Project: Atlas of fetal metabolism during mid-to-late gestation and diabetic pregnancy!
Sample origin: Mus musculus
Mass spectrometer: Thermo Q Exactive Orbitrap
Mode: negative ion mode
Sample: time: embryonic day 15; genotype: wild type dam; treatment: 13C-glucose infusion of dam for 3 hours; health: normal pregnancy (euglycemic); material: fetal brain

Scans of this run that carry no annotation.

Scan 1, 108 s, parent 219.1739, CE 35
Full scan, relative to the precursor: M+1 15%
m/e = 219.0973 219.1740 219.2164 219.2634
Abundance = 0.01 1.00 0.01 0.01

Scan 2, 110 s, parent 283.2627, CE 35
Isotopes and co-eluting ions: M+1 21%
m/e = 283.1504 283.2626 283.3291
Abundance = 0.01 1.00 0.01

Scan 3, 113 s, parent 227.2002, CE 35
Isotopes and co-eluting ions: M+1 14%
m/e = 209.1639 227.2002
Abundance = 0.02 1.00

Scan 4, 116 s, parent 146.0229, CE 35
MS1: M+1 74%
m/e = 70.7975 87.0071 88.5280 91.2397 91.2455 123.8447
Abundance = 0.35 0.44 0.33 1.00 0.59 0.42

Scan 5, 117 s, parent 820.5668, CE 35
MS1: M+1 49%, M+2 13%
m/e = 78.9573 122.9835 124.9992 152.9941 163.0148 179.0097 253.2159 255.2315 281.2471 282.2506
Abundance = 0.23 0.03 0.49 0.10 0.07 0.08 0.05 0.87 1.00 0.03

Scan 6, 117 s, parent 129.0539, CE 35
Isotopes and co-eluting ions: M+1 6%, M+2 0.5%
m/e = 58.9924 68.9940 80.8964 85.0276 89.0769 101.0589 129.0539
Abundance = 0.26 0.23 0.03 0.07 0.03 0.06 1.00

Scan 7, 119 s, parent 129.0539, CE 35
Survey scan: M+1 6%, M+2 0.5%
m/e = 59.0123 69.0329 85.0422 85.0642 86.0672 87.0436 113.0591 129.0538
Abundance = 0.01 0.02 0.02 1.00 0.03 0.01 0.02 0.02

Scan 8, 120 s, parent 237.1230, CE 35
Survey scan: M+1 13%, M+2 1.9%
m/e = 59.0122 80.9635 88.0387 89.0420 90.0454 147.0434 148.0471 166.0525 193.1329 237.1229
Abundance = 0.02 0.04 0.11 0.15 0.01 0.02 0.01 0.12 0.14 1.00

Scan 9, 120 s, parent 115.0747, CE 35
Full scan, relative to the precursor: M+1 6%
m/e = 71.0121 115.0747
Abundance = 0.02 1.00

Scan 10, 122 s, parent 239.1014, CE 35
m/e = 59.9415 78.9574 128.0008 139.0007 197.1531 225.0243
Abundance = 0.28 0.57 0.30 0.31 1.00 0.55

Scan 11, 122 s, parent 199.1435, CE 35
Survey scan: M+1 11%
m/e = 58.9922 68.9941 128.9950 135.0433 139.1112 146.9857 181.1329 181.1971 182.1367 199.1436
Abundance = 0.02 0.03 0.12 0.04 0.02 0.02 1.00 0.01 0.04 0.02

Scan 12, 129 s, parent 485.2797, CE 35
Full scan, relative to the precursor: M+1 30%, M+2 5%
m/e = 53.9184 53.9213 469.2465 485.2798
Abundance = 0.01 0.05 0.01 1.00

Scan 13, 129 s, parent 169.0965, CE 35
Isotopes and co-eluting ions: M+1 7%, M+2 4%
m/e = 66.0332 68.0125 71.0122 82.0282 125.0953 140.0697 142.1219 169.0965
Abundance = 0.02 0.02 0.09 0.01 0.04 0.02 0.02 1.00

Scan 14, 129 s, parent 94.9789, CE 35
m/e = 76.9684 77.9679 94.9789
Abundance = 1.00 0.01 0.84

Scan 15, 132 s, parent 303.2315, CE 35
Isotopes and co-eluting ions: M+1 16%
m/e = 78.8980 159.1876 222.0920 303.2294
Abundance = 0.66 0.84 0.99 1.00

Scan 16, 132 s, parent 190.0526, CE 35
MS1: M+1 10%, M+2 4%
m/e = 57.0329 84.0438 87.0070 96.0800 98.0594 112.0385 142.0491 148.0421 172.1323 190.0525
Abundance = 0.05 0.27 0.07 0.15 0.25 0.12 0.75 1.00 0.05 0.25

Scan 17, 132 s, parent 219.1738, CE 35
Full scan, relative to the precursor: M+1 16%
m/e = 172.0597 219.1740
Abundance = 0.01 1.00

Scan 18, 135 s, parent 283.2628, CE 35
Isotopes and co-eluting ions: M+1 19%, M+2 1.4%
m/e = 91.2416 283.2627
Abundance = 0.01 1.00

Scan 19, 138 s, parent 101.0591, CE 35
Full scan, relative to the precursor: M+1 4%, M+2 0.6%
m/e = 56.9942 60.9915 72.0079 73.0279 99.0412 101.0590
Abundance = 0.64 0.37 0.01 0.02 0.03 1.00

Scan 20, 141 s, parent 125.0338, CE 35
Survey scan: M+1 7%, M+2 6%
m/e = 56.9789 62.9706 83.9898 110.0362 125.0339
Abundance = 0.14 0.05 0.28 0.08 1.00

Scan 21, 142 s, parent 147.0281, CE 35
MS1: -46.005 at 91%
m/e = 85.0279 87.0071 126.9892 137.8378 147.0281
Abundance = 0.38 0.78 0.23 0.24 1.00

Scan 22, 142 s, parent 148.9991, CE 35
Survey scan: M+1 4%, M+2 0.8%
m/e = 62.9624 78.9574 78.9778 96.9677 101.0229 121.0276 148.9992
Abundance = 0.01 0.53 0.01 0.02 0.01 0.01 1.00

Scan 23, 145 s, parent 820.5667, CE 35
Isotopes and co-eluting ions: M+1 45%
m/e = 78.9573 122.9835 124.9991 127.0746 152.9942 163.0146 179.0097 253.2160 255.2315 281.2471
Abundance = 0.22 0.03 0.48 0.03 0.10 0.08 0.08 0.06 0.91 1.00

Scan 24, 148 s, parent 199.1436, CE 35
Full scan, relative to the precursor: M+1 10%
m/e = 58.9923 68.9941 128.9951 129.9983 135.0433 146.9858 163.1216 181.1329 182.1360 199.1440
Abundance = 0.12 0.16 0.62 0.02 0.04 0.09 0.01 1.00 0.05 0.03

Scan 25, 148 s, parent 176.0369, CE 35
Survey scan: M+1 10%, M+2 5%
m/e = 70.0281 84.0438 98.0230 99.0259 112.9867 119.9747 128.0336 142.9636 176.0366
Abundance = 0.04 0.41 1.00 0.06 0.03 0.04 0.66 0.04 0.29

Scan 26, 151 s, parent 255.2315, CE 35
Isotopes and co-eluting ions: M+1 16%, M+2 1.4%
m/e = 166.0529 255.2314
Abundance = 0.01 1.00

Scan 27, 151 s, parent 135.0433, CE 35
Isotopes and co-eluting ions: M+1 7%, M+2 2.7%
m/e = 75.0069 90.9696 91.0537 109.9403 114.1403 135.0426
Abundance = 0.05 0.07 0.14 0.84 0.03 1.00

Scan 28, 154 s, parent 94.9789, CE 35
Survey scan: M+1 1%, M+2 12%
m/e = 76.9684 94.9789
Abundance = 1.00 0.89

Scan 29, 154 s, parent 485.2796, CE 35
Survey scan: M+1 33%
m/e = 53.9184 53.9213 242.9818 469.2505 485.2799
Abundance = 0.01 0.05 0.01 0.01 1.00

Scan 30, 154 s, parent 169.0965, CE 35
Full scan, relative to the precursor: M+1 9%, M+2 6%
m/e = 66.0332 69.0739 71.0123 81.9512 105.0364 121.0700 125.0954 140.0694 142.1219 169.0965
Abundance = 0.02 0.02 0.10 0.03 0.02 0.02 0.05 0.02 0.04 1.00

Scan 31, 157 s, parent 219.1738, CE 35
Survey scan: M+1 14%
m/e = 91.0207 219.1740
Abundance = 0.01 1.00

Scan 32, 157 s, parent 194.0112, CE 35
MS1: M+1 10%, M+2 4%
m/e = 79.9556 80.9635 86.0230 106.9790 114.9343 121.9901 124.0056 130.0488 176.9272 194.0112
Abundance = 0.10 0.19 0.08 0.11 0.01 0.05 0.46 0.01 0.02 1.00

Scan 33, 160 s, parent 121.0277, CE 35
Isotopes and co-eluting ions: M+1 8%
m/e = 65.8986 93.0329 108.0198 121.0277
Abundance = 0.01 0.07 0.03 1.00

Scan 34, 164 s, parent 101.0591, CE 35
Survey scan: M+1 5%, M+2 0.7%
m/e = 56.9942 60.9915 73.0276 99.0409 101.0590
Abundance = 0.92 0.51 0.03 0.04 1.00

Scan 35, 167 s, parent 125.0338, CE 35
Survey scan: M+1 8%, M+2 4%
m/e = 57.4113 65.2870 83.9898 93.2316 98.6052 105.1724 119.4273 125.0338
Abundance = 0.04 0.04 0.08 0.04 0.04 0.05 0.05 1.00

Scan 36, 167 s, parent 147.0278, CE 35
m/e = 59.0123 82.0960 85.0279 87.0069 147.0282
Abundance = 0.45 0.24 0.56 1.00 0.91

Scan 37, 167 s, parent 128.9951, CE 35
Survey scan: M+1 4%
m/e = 57.0329 58.9923 67.0173 68.9941 83.0484 84.9416 85.0278 85.0644 111.0435 128.9951
Abundance = 0.05 0.91 0.05 0.75 0.06 0.03 0.11 0.06 0.06 1.00

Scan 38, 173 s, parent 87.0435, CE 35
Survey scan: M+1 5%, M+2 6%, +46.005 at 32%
m/e = 50.7996 53.4341 62.6119 65.1266 65.1303 79.0284 87.0434
Abundance = 0.02 0.02 0.02 0.02 0.02 0.02 1.00

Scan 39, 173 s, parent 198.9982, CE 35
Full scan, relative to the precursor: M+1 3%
m/e = 57.9740 58.9923 68.9941 97.9990 128.9951 130.9912 146.9858 166.9905 181.1328
Abundance = 0.05 0.22 0.29 0.02 1.00 0.03 0.14 0.03 0.25

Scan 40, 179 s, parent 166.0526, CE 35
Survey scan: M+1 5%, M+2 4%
m/e = 68.9940 71.0119 81.9515 96.9585 125.0954 127.8529 150.9873
Abundance = 0.06 0.07 1.00 0.13 0.11 0.08 0.30

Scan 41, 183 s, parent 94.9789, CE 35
m/e = 76.9684 94.9789
Abundance = 1.00 0.81

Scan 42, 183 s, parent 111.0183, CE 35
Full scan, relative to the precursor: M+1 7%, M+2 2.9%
m/e = 54.0508 57.0275 83.0121 111.0183
Abundance = 0.02 0.02 0.04 1.00

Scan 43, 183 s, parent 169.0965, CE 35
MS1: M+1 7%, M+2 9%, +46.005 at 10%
m/e = 71.0122 81.9515 96.9585 125.0958 140.0315 140.0705 150.8287 150.9873 169.0965
Abundance = 0.07 0.03 0.04 0.03 0.03 0.03 0.03 0.10 1.00

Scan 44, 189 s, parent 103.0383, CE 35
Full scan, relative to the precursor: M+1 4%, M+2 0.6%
m/e = 57.0330 59.0122 59.0234 59.0486 59.9136 60.0075 62.8947 85.0278 101.0225 103.0383
Abundance = 0.46 0.06 0.01 0.01 0.01 0.08 0.01 0.02 0.02 1.00

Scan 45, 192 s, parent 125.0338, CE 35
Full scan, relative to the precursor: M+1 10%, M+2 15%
m/e = 81.9528 89.1070 104.8871 125.0336
Abundance = 0.17 0.15 0.17 1.00

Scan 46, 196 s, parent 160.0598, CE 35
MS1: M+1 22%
m/e = 59.0122 60.9915 71.0122 72.0438 72.9680 88.0387 89.0227 98.0593 116.0699 160.0598
Abundance = 0.10 0.42 0.10 0.11 0.08 0.67 0.07 0.09 0.27 1.00

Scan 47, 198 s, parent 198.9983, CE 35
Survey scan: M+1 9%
m/e = 58.9923 68.9941 128.9579 128.9951 130.9911 146.9858 180.9424 181.1326
Abundance = 0.21 0.25 0.01 1.00 0.02 0.15 0.02 0.06

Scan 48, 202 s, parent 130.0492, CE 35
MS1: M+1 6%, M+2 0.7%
m/e = 85.0642 86.0231 87.0435 88.0157 88.0387 88.0588 89.0422 130.0490
Abundance = 0.01 0.04 0.01 0.02 1.00 0.01 0.03 0.09

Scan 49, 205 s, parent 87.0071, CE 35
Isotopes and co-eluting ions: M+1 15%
m/e = 50.6853 52.2722 52.4569 54.4511 59.0121 80.3801 87.0070
Abundance = 0.12 0.12 0.14 0.11 0.13 0.17 1.00

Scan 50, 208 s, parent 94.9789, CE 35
m/e = 76.9683 94.9788
Abundance = 1.00 0.77

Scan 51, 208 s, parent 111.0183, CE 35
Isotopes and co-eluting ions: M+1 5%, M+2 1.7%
m/e = 52.9792 71.9739 83.0120 87.0889 89.0872 111.0183
Abundance = 0.01 0.01 0.03 0.01 0.01 1.00

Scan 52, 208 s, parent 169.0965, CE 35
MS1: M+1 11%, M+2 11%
m/e = 71.0121 81.9515 107.0827 125.0956 150.9870 151.0499 169.0964
Abundance = 0.06 0.06 0.04 0.09 0.06 0.07 1.00

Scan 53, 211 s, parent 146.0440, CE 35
m/e = 59.0123 85.0276 86.0286 87.0070 102.0543 146.0439
Abundance = 0.68 0.45 0.28 0.63 1.00 0.70

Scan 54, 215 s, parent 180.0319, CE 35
m/e = 62.9625 72.9915 108.0437 119.0486 121.0285 135.0345 135.0431 151.0146 163.0385
Abundance = 0.45 0.34 0.18 0.68 0.13 0.14 0.69 0.63 1.00

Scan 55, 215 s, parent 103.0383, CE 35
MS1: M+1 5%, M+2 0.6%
m/e = 57.0330 59.0123 59.0486 60.0075 74.9572 85.0277 103.0383
Abundance = 0.54 0.60 0.04 0.15 0.02 0.03 1.00

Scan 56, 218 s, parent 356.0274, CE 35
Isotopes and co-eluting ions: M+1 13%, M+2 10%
m/e = 79.9556 106.9790 165.9927 166.0162 166.0468 166.0759
Abundance = 0.05 0.02 0.02 1.00 0.01 0.01

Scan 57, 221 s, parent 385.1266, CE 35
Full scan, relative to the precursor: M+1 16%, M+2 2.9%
m/e = 79.9556 106.9791 165.9540 165.9870 166.0162 166.0389 166.0703
Abundance = 0.05 0.02 0.01 0.01 1.00 0.01 0.01

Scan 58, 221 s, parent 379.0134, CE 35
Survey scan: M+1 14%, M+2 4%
m/e = 59.0123 71.0122 88.0388 89.0227 116.0334 117.0176 135.0284 160.0599 166.0164 168.0233
Abundance = 0.29 0.19 0.03 1.00 0.04 0.39 0.05 0.04 0.12 0.06

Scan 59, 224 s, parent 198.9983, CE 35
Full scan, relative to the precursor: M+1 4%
m/e = 58.9923 68.9941 124.0057 128.9554 128.9951 141.0289 146.9856 153.0043 180.9421 181.1329
Abundance = 0.21 0.29 0.04 0.02 1.00 0.02 0.17 0.01 0.04 0.05

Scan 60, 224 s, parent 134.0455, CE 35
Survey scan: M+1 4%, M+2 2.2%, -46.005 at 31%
m/e = 71.9922 74.0229 75.0070 90.9696 91.0486 92.0236 107.0347 134.0454
Abundance = 0.01 0.01 0.02 0.03 0.01 0.02 0.10 1.00

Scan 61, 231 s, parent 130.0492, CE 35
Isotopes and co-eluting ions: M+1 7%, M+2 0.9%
m/e = 58.0283 87.0435 88.0156 88.0387 88.0590 89.0421 130.0490
Abundance = 0.13 0.01 0.02 1.00 0.02 0.02 0.12

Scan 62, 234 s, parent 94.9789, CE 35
m/e = 76.9684 77.9678 94.9789
Abundance = 1.00 0.01 0.70

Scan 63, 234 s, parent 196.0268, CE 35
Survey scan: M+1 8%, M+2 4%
m/e = 65.9984 79.9557 80.9635 81.9769 88.0385 106.9791 124.0056 126.0747 152.0006 196.0268
Abundance = 0.01 0.05 0.04 0.01 0.01 0.09 0.43 0.01 0.31 1.00

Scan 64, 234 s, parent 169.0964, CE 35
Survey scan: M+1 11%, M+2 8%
m/e = 79.9557 81.9515 108.9747 123.0544 125.0953 126.0904 139.8255 169.0964
Abundance = 0.03 0.12 0.06 0.04 0.09 0.04 0.04 1.00

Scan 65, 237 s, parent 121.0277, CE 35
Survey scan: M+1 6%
m/e = 56.9353 79.9554 93.0328 121.0278
Abundance = 0.02 0.02 0.09 1.00

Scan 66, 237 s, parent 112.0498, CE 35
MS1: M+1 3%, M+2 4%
m/e = 68.9942 110.0345 112.0499
Abundance = 0.10 0.01 1.00

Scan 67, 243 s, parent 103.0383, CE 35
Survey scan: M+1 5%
m/e = 57.0331 59.0123 60.0074 73.0278 103.0383
Abundance = 0.05 0.37 0.04 1.00 0.28

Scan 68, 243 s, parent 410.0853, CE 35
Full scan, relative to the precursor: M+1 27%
m/e = 79.9555 106.9790 147.0433 164.0699 166.0162 166.0518 166.0752 198.9522
Abundance = 0.03 0.02 0.02 0.06 1.00 0.02 0.02 0.01

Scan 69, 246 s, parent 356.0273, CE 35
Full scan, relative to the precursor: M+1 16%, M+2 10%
m/e = 79.9557 80.9636 106.9789 145.8605 165.9627 166.0162 166.0529 166.0762 169.0966
Abundance = 0.03 0.01 0.02 0.01 0.01 1.00 0.03 0.02 0.02

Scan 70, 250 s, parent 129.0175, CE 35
m/e = 57.0330 58.0282 58.9922 67.0173 68.9940 71.0118 85.0277 88.0387 89.0227 129.0165
Abundance = 0.32 0.14 1.00 0.46 0.71 0.04 0.23 0.48 0.08 0.08

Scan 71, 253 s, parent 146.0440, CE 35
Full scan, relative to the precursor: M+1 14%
m/e = 58.0282 59.0122 71.0123 74.0231 80.0628 84.0438 85.0282 87.0073 102.0542 146.0440
Abundance = 0.22 0.08 0.08 0.31 0.05 0.14 0.12 0.19 0.91 1.00

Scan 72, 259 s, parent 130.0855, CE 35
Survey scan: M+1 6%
m/e = 84.0799 88.0387 130.0855
Abundance = 0.01 0.02 1.00

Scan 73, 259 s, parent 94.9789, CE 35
m/e = 76.9683 77.9679 94.9789
Abundance = 1.00 0.01 0.64

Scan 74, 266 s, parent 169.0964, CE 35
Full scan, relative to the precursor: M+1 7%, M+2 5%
m/e = 62.0646 66.0333 68.0125 71.0121 79.9558 94.9790 125.0954 130.0857 140.0698 169.0965
Abundance = 0.02 0.02 0.02 0.08 0.03 0.15 0.06 0.15 0.03 1.00

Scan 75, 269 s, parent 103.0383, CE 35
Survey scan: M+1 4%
m/e = 57.0330 59.0122 59.0235 59.0485 60.0075 73.0278 103.0383
Abundance = 0.06 0.10 0.36 0.02 0.06 1.00 0.20

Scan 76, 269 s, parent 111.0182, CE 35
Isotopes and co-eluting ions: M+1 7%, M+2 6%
m/e = 80.0061 83.0121 91.9646 95.9435 111.0183
Abundance = 0.03 0.19 0.02 0.02 1.00

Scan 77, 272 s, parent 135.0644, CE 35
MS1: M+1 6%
m/e = 69.0329 71.0121 73.0279 75.0071 85.0277 87.0435 90.9696 92.0238 109.9403 135.0645
Abundance = 0.11 0.12 0.14 0.08 0.19 1.00 0.08 0.70 0.44 0.17

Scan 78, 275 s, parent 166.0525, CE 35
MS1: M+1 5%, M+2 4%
m/e = 68.9941 79.9349 79.9556 80.9634 106.9793 122.0706 124.0055 166.0525
Abundance = 0.06 0.01 0.39 0.04 0.02 0.01 0.01 1.00

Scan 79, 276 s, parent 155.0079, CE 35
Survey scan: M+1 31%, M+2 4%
m/e = 110.9850 111.0183 111.0482 112.0217 155.0085
Abundance = 0.01 1.00 0.02 0.14 0.01

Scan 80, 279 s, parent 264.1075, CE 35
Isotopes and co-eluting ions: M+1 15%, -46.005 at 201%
m/e = 59.0123 60.9915 128.0336 187.0825
Abundance = 0.21 1.00 0.03 0.01

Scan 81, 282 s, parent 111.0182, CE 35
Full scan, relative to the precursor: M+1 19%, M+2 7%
m/e = 50.4233 59.7897 68.9941 85.0275 91.5503 108.3740
Abundance = 0.08 0.08 1.00 0.16 0.09 0.10

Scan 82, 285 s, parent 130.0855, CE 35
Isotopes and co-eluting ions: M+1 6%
m/e = 130.0406 130.0650 130.0855 130.1243
Abundance = 0.02 0.02 1.00 0.02

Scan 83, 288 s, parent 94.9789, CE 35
m/e = 76.9683 77.9679 94.9789
Abundance = 1.00 0.01 0.61

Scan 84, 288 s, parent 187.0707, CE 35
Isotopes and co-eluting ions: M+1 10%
m/e = 58.0283 101.0704 125.0702 127.0495 128.0335 143.0809 145.0601 148.0424 169.0600 187.0708
Abundance = 0.31 0.12 1.00 0.83 0.17 0.09 0.85 0.04 0.16 0.28

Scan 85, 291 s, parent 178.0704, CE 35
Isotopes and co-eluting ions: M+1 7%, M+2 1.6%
m/e = 59.9836 60.9915 116.0698 160.0607
Abundance = 0.02 1.00 0.07 0.01

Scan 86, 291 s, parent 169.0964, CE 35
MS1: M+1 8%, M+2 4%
m/e = 66.0332 71.0121 79.9557 94.9789 114.0067 125.0952 127.0493 130.0855 140.0700 169.0965
Abundance = 0.03 0.08 0.02 0.05 0.02 0.04 0.04 0.04 0.03 1.00

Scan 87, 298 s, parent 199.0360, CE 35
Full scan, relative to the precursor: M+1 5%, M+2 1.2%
m/e = 58.9923 62.9625 68.9941 78.9572 80.9730 128.9951 146.9856 199.0359
Abundance = 0.03 0.99 0.03 0.01 0.27 0.12 0.01 1.00

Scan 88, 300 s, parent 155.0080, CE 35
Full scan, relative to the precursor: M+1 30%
m/e = 72.9914 84.0074 93.0441 109.0391 110.9886 111.0183 112.0216 137.0338 137.9816 155.0088
Abundance = 0.03 0.02 0.04 0.16 0.02 1.00 0.13 0.05 0.02 0.02

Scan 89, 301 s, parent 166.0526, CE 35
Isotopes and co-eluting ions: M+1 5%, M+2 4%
m/e = 68.9941 79.9556 80.9635 106.9790 122.0311 166.0526
Abundance = 0.06 0.36 0.03 0.01 0.01 1.00

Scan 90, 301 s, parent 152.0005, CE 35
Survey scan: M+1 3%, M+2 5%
m/e = 79.9557 80.9633 88.0389 106.9791 152.0006
Abundance = 0.17 0.06 0.02 0.16 1.00

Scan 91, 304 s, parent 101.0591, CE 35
m/e = 55.0680 56.9943 60.9915 71.0123 73.0278 74.0229 99.0412 101.0591
Abundance = 0.01 1.00 0.51 0.02 0.05 0.02 0.05 0.79

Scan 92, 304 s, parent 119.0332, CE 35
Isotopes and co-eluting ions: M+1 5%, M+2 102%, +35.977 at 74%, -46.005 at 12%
m/e = 60.9915 71.0121 72.9915 73.0277 101.0226 119.0332
Abundance = 0.05 0.15 0.11 0.10 0.13 1.00

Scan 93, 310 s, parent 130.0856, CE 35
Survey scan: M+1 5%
m/e = 68.0207 87.0438 130.0855
Abundance = 0.01 0.01 1.00

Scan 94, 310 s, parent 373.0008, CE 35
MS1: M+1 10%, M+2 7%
m/e = 62.9625 80.9729 129.0173 198.9528 199.0360
Abundance = 0.21 0.04 0.03 0.05 1.00

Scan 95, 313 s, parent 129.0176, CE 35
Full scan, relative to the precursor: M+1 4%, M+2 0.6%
m/e = 57.0331 58.9923 63.0008 67.0173 68.0207 68.9941 71.0120 83.0119 85.0279 129.0173
Abundance = 0.40 0.28 0.02 1.00 0.04 0.27 0.02 0.04 0.16 0.12

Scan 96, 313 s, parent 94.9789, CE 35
m/e = 76.9684 77.9680 94.9789
Abundance = 1.00 0.01 0.59

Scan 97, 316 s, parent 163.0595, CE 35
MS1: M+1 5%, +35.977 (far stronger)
m/e = 59.0123 71.0122 73.0279 83.0121 85.0278 89.0227 101.0227 113.0228 131.0332 163.0595
Abundance = 0.10 0.34 0.10 0.15 0.18 0.06 1.00 0.36 0.09 0.58

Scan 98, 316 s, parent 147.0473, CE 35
m/e = 57.0330 59.0123 71.0122 74.0231 75.0072 75.0264 85.0278 87.0070 117.0373 129.0176
Abundance = 0.37 0.46 1.00 0.84 0.66 0.33 0.68 0.79 0.30 0.61

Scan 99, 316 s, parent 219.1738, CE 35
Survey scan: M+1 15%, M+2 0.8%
m/e = 144.0436 219.1740
Abundance = 0.01 1.00

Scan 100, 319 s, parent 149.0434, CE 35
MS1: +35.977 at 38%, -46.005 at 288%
m/e = 50.8910 59.5464 70.7757 72.7528 72.9197 91.2437 105.4164 108.0187 116.6935 140.8979
Abundance = 0.26 0.25 0.28 0.28 0.31 0.31 0.31 1.00 0.31 0.32

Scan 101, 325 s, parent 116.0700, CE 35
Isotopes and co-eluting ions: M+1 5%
m/e = 59.0123 60.9915 71.0122 72.9682 73.0279 116.0700
Abundance = 0.04 0.02 0.01 0.01 0.01 1.00

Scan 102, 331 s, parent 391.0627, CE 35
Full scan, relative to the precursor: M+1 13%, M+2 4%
m/e = 62.9625 80.9729 111.0070 129.0175 199.0359 199.1132
Abundance = 0.16 0.03 0.01 0.06 1.00 0.01

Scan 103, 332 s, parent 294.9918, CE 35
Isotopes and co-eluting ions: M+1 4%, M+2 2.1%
m/e = 83.0120 111.0070 120.9752 129.0177 138.9858 144.9951 155.0140 188.9847 189.0018 232.9914
Abundance = 0.20 0.88 0.51 0.25 0.94 0.17 1.00 0.41 0.07 0.52

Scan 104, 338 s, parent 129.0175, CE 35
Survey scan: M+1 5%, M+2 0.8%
m/e = 55.0174 57.0330 58.9923 67.0173 68.0207 68.9941 71.0121 83.0120 85.0279 129.0175
Abundance = 0.05 0.50 0.19 1.00 0.04 0.17 0.04 0.04 0.14 0.08

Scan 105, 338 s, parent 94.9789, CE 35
m/e = 76.9684 94.9789
Abundance = 1.00 0.55

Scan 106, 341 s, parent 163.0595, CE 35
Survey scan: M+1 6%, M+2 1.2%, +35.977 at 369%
m/e = 59.0122 71.0122 73.0277 83.0122 85.0278 89.0228 101.0227 113.0227 131.0332 163.0594
Abundance = 0.07 0.35 0.07 0.13 0.16 0.07 1.00 0.34 0.09 0.58

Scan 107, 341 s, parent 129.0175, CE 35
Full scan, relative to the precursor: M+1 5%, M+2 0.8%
m/e = 70.0282 85.0647 87.0434 88.0387 102.0177 104.8839
Abundance = 0.05 0.04 0.16 1.00 0.05 0.05

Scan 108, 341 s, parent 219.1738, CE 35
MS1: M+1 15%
m/e = 144.0434 219.1740
Abundance = 0.01 1.00

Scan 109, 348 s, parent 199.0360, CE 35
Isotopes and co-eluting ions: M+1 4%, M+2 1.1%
m/e = 58.9922 62.9625 68.9941 78.9574 80.9730 128.9951 146.9856 199.0359
Abundance = 0.08 0.96 0.08 0.01 0.29 0.34 0.05 1.00

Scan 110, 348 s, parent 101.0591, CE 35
m/e = 56.9942 57.0331 60.9915 73.0279 99.0411 101.0590
Abundance = 1.00 0.02 0.54 0.05 0.05 0.89

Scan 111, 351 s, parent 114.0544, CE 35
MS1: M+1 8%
m/e = 66.0333 71.0121 86.0228 112.0387 114.0543
Abundance = 0.02 0.01 0.01 0.01 1.00

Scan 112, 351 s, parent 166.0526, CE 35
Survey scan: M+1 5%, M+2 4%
m/e = 68.9942 79.9557 80.9635 122.0314 124.0055 166.0526
Abundance = 0.06 0.36 0.04 0.01 0.01 1.00

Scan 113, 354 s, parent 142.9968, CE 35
m/e = 56.9943 71.0122 74.0232 83.0485 84.0436 88.0387 98.0230 103.0497 115.0018 116.0336
Abundance = 1.00 0.35 0.69 0.24 0.50 0.66 0.28 0.47 0.24 0.28

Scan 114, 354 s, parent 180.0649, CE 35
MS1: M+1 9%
m/e = 72.0075 93.0329 106.0405 107.0482 119.0485 120.0514 134.0592 163.0383 164.0416 180.0649
Abundance = 0.32 0.24 0.04 0.03 0.57 0.03 0.03 1.00 0.03 0.89

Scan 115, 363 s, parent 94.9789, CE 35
m/e = 76.9684 94.9789
Abundance = 1.00 0.57

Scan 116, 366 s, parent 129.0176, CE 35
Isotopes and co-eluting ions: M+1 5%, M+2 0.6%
m/e = 57.0330 58.9923 67.0173 68.9940 71.0123 83.0124 85.0280 99.0068 129.0170
Abundance = 0.47 0.32 1.00 0.32 0.06 0.08 0.20 0.03 0.13

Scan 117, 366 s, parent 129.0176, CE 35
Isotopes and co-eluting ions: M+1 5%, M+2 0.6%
m/e = 59.0236 70.0281 72.9915 74.0225 86.0233 87.0434 88.0387 89.0423 114.0180
Abundance = 0.02 0.09 0.08 0.02 0.05 0.08 1.00 0.02 0.32

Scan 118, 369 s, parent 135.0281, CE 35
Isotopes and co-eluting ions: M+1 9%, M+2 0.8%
m/e = 59.0123 71.0121 72.9915 75.0071 76.0104 89.0227 117.0176 135.0280
Abundance = 0.04 0.03 0.13 1.00 0.03 0.05 0.09 0.69
